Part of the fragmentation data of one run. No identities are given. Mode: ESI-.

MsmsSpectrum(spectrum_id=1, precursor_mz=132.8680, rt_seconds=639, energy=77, ms2=[(132.834,0.005),(132.842,0.006),(132.868,1.000),(132.900,0.012)])

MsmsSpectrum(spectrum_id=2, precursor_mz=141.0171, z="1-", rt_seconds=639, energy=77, ms2=[(59.014,1.000)])

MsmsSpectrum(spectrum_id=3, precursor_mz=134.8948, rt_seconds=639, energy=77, ms2=[(99.926,0.128),(134.895,1.000)])

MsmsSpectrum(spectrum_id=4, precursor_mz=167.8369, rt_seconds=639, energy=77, ms2=[(46.041,0.031),(132.868,1.000),(138.072,0.035),(167.837,0.127)])

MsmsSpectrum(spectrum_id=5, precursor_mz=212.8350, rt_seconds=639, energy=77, ms2=[(114.936,1.000),(123.902,0.344),(212.835,0.091)])

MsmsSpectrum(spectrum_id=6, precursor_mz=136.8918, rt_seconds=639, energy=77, ms2=[(59.014,0.048),(92.977,0.038),(99.926,0.135),(136.892,1.000)])

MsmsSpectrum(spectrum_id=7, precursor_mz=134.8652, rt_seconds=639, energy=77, ms2=[(99.926,0.042),(134.866,1.000)])

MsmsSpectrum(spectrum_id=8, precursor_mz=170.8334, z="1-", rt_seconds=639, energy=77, ms2=[(44.468,0.065),(68.348,0.063),(83.817,0.063),(86.152,0.061),(91.543,0.066),(102.335,0.061),(170.833,1.000)])

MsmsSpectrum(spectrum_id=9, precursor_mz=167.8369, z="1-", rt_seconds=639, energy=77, ms2=[(42.134,0.948),(49.930,0.959),(103.210,0.868),(118.238,0.917),(121.018,1.000)])

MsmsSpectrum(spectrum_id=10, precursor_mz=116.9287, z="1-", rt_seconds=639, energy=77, ms2=[(46.095,0.015),(99.926,0.407),(116.929,1.000)])

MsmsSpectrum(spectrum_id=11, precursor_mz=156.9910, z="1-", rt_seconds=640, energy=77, ms2=[(59.014,1.000),(112.922,0.312)])

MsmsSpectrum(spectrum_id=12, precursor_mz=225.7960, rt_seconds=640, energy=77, ms2=[(123.902,0.226),(125.900,1.000),(127.898,0.254),(225.796,0.270)])

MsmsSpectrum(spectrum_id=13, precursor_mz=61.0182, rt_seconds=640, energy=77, ms2=[(61.018,1.000)])

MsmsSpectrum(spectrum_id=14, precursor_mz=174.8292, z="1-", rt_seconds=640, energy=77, ms2=[(59.906,0.154),(92.526,0.194),(118.230,0.154),(156.945,0.218),(172.483,0.149),(174.829,1.000)])

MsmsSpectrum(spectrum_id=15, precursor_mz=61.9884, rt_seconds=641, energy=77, ms2=[(45.994,0.070),(61.988,1.000)])

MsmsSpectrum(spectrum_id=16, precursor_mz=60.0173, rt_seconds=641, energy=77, ms2=[(60.017,1.000)])

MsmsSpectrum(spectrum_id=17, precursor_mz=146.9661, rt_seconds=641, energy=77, ms2=[(45.994,0.049),(61.988,1.000)])

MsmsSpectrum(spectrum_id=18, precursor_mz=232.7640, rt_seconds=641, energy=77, ms2=[(59.014,0.130),(88.929,0.087),(132.868,0.788),(134.866,1.000),(149.050,0.067),(179.990,0.075),(214.915,0.299),(217.260,0.076)])

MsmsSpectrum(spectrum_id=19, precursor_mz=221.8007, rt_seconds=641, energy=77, ms2=[(123.902,1.000),(221.801,0.183)])

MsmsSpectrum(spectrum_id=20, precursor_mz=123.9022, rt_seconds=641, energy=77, ms2=[(40.023,0.012),(41.015,0.013),(54.953,0.012),(94.030,0.014),(110.850,0.013),(123.902,1.000)])

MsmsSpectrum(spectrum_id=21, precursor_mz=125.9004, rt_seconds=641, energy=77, ms2=[(66.283,0.014),(78.675,0.013),(95.243,0.014),(125.900,1.000)])

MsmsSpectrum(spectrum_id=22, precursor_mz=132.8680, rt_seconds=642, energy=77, ms2=[(132.841,0.007),(132.847,0.007),(132.868,1.000),(132.901,0.013)])

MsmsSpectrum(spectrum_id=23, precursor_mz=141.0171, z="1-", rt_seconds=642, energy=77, ms2=[(59.014,1.000)])

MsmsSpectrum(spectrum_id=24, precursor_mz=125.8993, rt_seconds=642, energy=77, ms2=[(42.584,0.014),(42.717,0.013),(45.665,0.014),(83.469,0.013),(109.111,0.015),(125.900,1.000)])

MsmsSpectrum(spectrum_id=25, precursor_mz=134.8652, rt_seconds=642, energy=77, ms2=[(99.926,0.042),(134.866,1.000)])

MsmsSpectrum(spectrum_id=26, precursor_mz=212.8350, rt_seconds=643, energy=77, ms2=[(114.936,1.000),(123.902,0.387),(212.835,0.157)])

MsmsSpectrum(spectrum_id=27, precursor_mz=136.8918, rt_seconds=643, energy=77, ms2=[(59.014,0.035),(92.978,0.026),(99.926,0.125),(136.892,1.000)])

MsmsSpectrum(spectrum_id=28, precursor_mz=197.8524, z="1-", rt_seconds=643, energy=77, ms2=[(56.689,0.097),(59.083,0.082),(61.048,0.078),(61.988,1.000),(101.407,0.094),(168.298,0.097),(191.743,0.092)])

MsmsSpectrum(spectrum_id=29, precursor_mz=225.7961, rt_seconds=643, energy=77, ms2=[(123.902,0.246),(125.900,1.000),(127.898,0.251),(225.796,0.252)])

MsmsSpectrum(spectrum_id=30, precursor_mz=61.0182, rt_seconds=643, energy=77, ms2=[(61.018,1.000)])

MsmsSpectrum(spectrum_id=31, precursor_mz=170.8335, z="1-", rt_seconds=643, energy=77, ms2=[(66.699,0.047),(170.833,1.000)])

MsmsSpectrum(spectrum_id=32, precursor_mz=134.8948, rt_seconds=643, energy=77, ms2=[(99.926,0.156),(134.895,1.000)])

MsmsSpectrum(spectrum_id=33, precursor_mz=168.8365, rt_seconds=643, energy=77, ms2=[(48.106,0.081),(67.538,0.080),(70.562,0.087),(86.917,0.098),(107.470,0.081),(168.836,1.000)])

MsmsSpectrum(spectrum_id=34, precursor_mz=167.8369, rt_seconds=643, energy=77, ms2=[(69.641,0.032),(83.507,0.034),(117.202,0.043),(132.391,0.038),(132.868,1.000),(167.837,0.166)])

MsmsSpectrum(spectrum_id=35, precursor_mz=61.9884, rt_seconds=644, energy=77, ms2=[(45.994,0.066),(61.988,1.000)])

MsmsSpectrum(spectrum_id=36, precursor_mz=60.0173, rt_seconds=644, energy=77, ms2=[(60.017,1.000)])

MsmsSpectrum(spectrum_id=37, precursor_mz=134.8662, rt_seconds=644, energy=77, ms2=[(99.926,0.060),(134.866,1.000)])

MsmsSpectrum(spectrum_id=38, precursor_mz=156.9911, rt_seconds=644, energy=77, ms2=[(59.014,1.000),(112.923,0.237),(145.091,0.068)])

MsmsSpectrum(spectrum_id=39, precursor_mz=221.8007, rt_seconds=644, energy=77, ms2=[(123.902,1.000),(221.801,0.169)])

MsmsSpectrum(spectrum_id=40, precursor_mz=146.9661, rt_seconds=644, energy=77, ms2=[(45.993,0.043),(61.988,1.000)])

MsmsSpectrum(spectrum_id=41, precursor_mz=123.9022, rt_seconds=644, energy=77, ms2=[(41.014,0.013),(56.936,0.007),(82.041,0.009),(123.902,1.000)])

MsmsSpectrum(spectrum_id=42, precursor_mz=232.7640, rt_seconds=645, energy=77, ms2=[(59.014,0.127),(132.868,0.748),(134.866,1.000),(154.946,0.101),(214.915,0.316),(232.763,0.107)])

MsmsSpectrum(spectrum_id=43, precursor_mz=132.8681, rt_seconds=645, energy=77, ms2=[(132.842,0.010),(132.846,0.005),(132.868,1.000),(132.889,0.009),(132.901,0.014)])

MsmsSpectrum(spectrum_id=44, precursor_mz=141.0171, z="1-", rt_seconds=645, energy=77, ms2=[(59.014,1.000)])

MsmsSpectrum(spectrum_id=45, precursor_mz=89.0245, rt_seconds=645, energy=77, ms2=[(43.019,0.454),(89.025,1.000)])

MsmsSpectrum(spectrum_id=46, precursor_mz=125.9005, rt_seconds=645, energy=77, ms2=[(40.747,0.015),(44.314,0.013),(50.579,0.015),(52.544,0.014),(81.593,0.015),(125.900,1.000)])

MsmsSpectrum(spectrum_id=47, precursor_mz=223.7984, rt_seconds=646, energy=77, ms2=[(123.902,1.000),(125.900,0.958),(223.799,0.338)])

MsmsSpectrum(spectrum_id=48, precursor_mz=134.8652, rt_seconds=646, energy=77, ms2=[(99.926,0.059),(134.866,1.000)])

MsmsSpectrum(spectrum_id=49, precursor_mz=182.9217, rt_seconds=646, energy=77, ms2=[(52.996,0.047),(68.002,0.042),(83.025,1.000),(94.975,0.042),(114.921,0.073),(135.911,0.054),(156.128,0.048),(182.921,0.196)])

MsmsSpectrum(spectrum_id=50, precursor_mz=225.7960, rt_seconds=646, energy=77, ms2=[(123.902,0.258),(125.900,1.000),(127.897,0.257),(225.796,0.266)])

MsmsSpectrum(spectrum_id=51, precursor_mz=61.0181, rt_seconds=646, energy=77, ms2=[(61.018,1.000)])

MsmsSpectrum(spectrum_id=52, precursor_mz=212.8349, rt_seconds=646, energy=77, ms2=[(114.936,1.000),(123.902,0.309),(212.834,0.164)])

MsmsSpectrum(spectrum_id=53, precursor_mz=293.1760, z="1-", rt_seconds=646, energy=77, ms2=[(57.890,0.114),(121.887,0.107),(220.148,0.545),(221.155,1.000),(236.105,0.681),(260.810,0.123)])

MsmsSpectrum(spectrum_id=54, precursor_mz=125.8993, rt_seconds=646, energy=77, ms2=[(62.992,0.014),(85.614,0.012),(95.411,0.012),(125.900,1.000)])

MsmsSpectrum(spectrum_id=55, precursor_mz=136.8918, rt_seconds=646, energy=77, ms2=[(59.014,0.049),(84.014,0.031),(84.890,0.024),(91.949,0.027),(94.981,0.040),(99.926,0.193),(101.924,0.029),(126.853,0.025),(136.892,1.000)])

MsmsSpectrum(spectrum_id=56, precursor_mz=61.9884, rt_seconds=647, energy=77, ms2=[(45.994,0.070),(61.988,1.000)])

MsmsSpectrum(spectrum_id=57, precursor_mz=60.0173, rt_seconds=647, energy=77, ms2=[(60.017,1.000)])

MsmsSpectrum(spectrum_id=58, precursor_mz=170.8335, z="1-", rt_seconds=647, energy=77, ms2=[(42.059,0.046),(74.095,0.060),(170.833,1.000)])

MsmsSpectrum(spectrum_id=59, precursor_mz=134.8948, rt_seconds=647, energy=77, ms2=[(99.926,0.161),(134.895,1.000)])

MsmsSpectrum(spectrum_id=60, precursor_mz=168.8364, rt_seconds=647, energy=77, ms2=[(52.641,0.092),(64.136,0.080),(87.803,0.081),(113.607,0.091),(168.836,1.000)])

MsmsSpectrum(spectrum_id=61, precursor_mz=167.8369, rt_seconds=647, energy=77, ms2=[(65.782,0.040),(82.073,0.038),(125.287,0.036),(132.868,1.000),(151.438,0.042),(167.837,0.086)])

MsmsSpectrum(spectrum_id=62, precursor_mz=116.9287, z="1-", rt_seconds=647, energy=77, ms2=[(51.230,0.013),(56.734,0.013),(91.287,0.012),(99.926,0.402),(116.929,1.000)])

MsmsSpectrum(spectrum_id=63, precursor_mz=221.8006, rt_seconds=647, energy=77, ms2=[(123.902,1.000),(221.801,0.172)])

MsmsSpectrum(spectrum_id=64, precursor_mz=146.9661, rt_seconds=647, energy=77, ms2=[(45.994,0.038),(61.988,1.000)])

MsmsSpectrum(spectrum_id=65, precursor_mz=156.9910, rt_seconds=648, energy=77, ms2=[(59.014,1.000),(62.926,0.062),(77.063,0.057),(112.923,0.279)])

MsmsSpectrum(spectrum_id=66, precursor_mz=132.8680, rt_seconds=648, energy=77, ms2=[(132.834,0.007),(132.868,1.000),(132.899,0.021)])

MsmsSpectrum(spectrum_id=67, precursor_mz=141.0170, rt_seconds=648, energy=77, ms2=[(59.014,1.000)])

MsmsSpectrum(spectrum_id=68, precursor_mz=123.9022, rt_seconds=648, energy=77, ms2=[(47.984,0.011),(56.876,0.010),(67.866,0.010),(76.709,0.011),(84.839,0.011),(97.547,0.010),(123.902,1.000)])

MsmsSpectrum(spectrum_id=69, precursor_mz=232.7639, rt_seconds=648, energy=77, ms2=[(132.868,0.613),(134.865,1.000),(148.964,0.094),(214.914,0.410)])

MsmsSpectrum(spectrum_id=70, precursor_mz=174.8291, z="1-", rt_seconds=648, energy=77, ms2=[(42.903,0.182),(51.042,0.182),(83.032,0.174),(156.945,0.181),(174.829,1.000)])

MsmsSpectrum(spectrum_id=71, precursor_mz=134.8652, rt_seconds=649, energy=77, ms2=[(99.926,0.053),(134.866,1.000)])

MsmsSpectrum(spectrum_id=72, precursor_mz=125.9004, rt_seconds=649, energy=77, ms2=[(56.248,0.013),(75.514,0.012),(81.403,0.015),(125.900,1.000)])

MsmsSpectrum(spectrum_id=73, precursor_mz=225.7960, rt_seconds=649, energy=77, ms2=[(123.902,0.245),(125.900,1.000),(127.898,0.239),(225.796,0.260)])

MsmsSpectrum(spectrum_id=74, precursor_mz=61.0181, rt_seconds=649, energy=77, ms2=[(61.018,1.000)])

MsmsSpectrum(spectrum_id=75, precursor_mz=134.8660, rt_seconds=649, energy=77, ms2=[(99.926,0.064),(134.866,1.000)])

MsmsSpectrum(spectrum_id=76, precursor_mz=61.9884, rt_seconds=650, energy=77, ms2=[(45.994,0.063),(61.988,1.000)])

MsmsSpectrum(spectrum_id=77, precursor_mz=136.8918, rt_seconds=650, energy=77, ms2=[(59.014,0.048),(94.960,0.024),(94.981,0.026),(99.926,0.127),(121.017,0.026),(136.892,1.000)])

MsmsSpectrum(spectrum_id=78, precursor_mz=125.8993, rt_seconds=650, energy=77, ms2=[(45.271,0.014),(51.511,0.013),(77.021,0.014),(125.900,1.000)])

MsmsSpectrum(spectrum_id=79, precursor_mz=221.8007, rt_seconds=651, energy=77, ms2=[(123.902,1.000),(221.801,0.172)])

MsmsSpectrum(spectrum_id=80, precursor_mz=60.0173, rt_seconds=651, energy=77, ms2=[(60.017,1.000)])

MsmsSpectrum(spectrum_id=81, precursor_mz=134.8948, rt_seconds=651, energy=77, ms2=[(99.926,0.129),(134.895,1.000)])

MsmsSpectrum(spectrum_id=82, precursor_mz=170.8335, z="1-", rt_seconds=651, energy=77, ms2=[(67.671,0.051),(68.489,0.053),(72.379,0.056),(74.714,0.062),(86.380,0.052),(92.827,0.049),(170.833,1.000)])

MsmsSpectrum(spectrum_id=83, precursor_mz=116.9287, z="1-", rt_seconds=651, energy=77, ms2=[(59.014,0.013),(99.926,0.350),(116.929,1.000)])

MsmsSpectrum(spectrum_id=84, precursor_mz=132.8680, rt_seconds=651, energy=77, ms2=[(132.833,0.006),(132.868,1.000),(132.901,0.021)])

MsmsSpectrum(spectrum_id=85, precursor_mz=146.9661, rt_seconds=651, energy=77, ms2=[(45.994,0.047),(61.988,1.000)])

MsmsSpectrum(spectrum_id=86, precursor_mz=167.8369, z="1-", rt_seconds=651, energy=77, ms2=[(42.811,0.030),(59.245,0.031),(116.189,0.035),(132.868,1.000),(167.836,0.057)])

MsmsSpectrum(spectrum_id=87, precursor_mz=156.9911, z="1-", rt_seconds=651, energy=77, ms2=[(59.014,1.000),(112.923,0.260),(124.077,0.054)])

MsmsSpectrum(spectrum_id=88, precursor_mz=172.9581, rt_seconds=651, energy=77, ms2=[(44.001,0.064),(76.970,0.282),(154.948,1.000)])

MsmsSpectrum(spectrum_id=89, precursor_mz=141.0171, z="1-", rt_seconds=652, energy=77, ms2=[(59.014,1.000)])

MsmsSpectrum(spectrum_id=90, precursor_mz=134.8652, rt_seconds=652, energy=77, ms2=[(99.926,0.078),(134.866,1.000)])

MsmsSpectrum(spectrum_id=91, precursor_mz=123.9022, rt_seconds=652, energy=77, ms2=[(77.969,0.011),(99.728,0.011),(109.213,0.011),(113.593,0.010),(123.902,1.000)])

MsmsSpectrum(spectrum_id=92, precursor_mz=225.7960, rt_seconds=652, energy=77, ms2=[(123.902,0.253),(125.900,1.000),(127.897,0.258),(225.796,0.245)])

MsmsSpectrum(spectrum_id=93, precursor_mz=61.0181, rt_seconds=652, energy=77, ms2=[(45.053,0.005),(61.018,1.000)])

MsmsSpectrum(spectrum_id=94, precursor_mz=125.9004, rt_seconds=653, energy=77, ms2=[(48.322,0.015),(65.025,0.015),(74.632,0.014),(84.959,0.012),(125.900,1.000)])

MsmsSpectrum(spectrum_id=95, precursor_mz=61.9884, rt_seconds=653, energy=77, ms2=[(45.994,0.062),(61.988,1.000)])

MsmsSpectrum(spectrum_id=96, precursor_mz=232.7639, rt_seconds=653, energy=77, ms2=[(120.868,0.103),(132.868,0.693),(134.866,1.000),(205.096,0.098),(214.914,0.255)])

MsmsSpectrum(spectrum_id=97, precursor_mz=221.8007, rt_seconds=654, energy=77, ms2=[(123.902,1.000),(221.801,0.171)])

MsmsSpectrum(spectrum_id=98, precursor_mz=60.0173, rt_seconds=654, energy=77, ms2=[(60.017,1.000)])

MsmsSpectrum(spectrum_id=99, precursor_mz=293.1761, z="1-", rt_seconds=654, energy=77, ms2=[(56.921,0.115),(78.077,0.121),(172.140,0.133),(180.025,0.114),(220.148,0.506),(221.154,1.000),(233.767,0.119),(236.106,0.656)])

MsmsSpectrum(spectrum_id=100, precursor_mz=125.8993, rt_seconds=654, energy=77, ms2=[(40.641,0.014),(45.221,0.013),(65.182,0.013),(67.619,0.015),(98.213,0.014),(125.900,1.000)])

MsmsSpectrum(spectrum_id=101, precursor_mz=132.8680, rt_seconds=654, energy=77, ms2=[(132.842,0.009),(132.868,1.000),(132.889,0.010),(132.899,0.020),(132.911,0.006)])

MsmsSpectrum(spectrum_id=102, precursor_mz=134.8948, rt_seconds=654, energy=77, ms2=[(99.926,0.135),(134.895,1.000)])

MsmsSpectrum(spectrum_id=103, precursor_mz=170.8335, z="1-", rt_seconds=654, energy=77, ms2=[(95.888,0.042),(125.081,0.049),(134.040,0.041),(170.834,1.000)])

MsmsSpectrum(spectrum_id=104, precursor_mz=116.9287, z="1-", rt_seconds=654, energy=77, ms2=[(59.014,0.021),(99.926,0.348),(116.929,1.000)])

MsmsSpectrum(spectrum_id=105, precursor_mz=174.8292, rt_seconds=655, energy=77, ms2=[(56.363,0.177),(58.894,0.183),(90.764,0.189),(156.945,0.230),(158.457,0.184),(174.829,1.000)])

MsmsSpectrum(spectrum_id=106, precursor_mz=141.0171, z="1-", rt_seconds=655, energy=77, ms2=[(59.014,1.000)])

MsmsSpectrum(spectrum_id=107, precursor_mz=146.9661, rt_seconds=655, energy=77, ms2=[(45.994,0.038),(61.988,1.000)])

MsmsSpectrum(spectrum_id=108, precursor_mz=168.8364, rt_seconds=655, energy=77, ms2=[(42.949,0.086),(59.411,0.098),(61.474,0.100),(116.525,0.103),(124.198,0.097),(168.837,1.000)])

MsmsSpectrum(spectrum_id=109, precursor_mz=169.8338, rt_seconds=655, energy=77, ms2=[(111.246,0.033),(132.868,0.301),(134.866,1.000),(148.256,0.034),(169.834,0.157)])

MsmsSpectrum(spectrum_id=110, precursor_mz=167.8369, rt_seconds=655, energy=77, ms2=[(41.514,0.033),(48.485,0.031),(53.474,0.035),(132.868,1.000),(167.837,0.123)])

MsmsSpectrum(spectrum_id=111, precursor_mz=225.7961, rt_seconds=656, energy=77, ms2=[(123.902,0.283),(125.900,1.000),(127.897,0.283),(225.796,0.259)])

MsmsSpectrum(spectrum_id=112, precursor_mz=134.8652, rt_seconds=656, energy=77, ms2=[(99.926,0.069),(134.866,1.000)])

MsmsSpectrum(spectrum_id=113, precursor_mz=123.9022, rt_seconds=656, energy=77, ms2=[(41.015,0.012),(82.041,0.010),(123.902,1.000)])

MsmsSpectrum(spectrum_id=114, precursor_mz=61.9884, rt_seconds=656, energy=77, ms2=[(45.994,0.065),(61.988,1.000)])

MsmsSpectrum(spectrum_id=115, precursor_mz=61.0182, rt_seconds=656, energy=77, ms2=[(61.018,1.000)])

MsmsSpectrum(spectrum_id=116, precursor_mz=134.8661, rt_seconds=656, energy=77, ms2=[(99.926,0.067),(134.866,1.000)])

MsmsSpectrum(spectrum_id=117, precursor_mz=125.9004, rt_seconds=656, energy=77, ms2=[(45.672,0.015),(56.663,0.013),(62.831,0.015),(86.588,0.015),(125.900,1.000)])

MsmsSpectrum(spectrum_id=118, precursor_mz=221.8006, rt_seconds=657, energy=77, ms2=[(123.902,1.000),(221.801,0.177)])

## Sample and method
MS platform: Thermo Orbitrap Exploris 240
Sample: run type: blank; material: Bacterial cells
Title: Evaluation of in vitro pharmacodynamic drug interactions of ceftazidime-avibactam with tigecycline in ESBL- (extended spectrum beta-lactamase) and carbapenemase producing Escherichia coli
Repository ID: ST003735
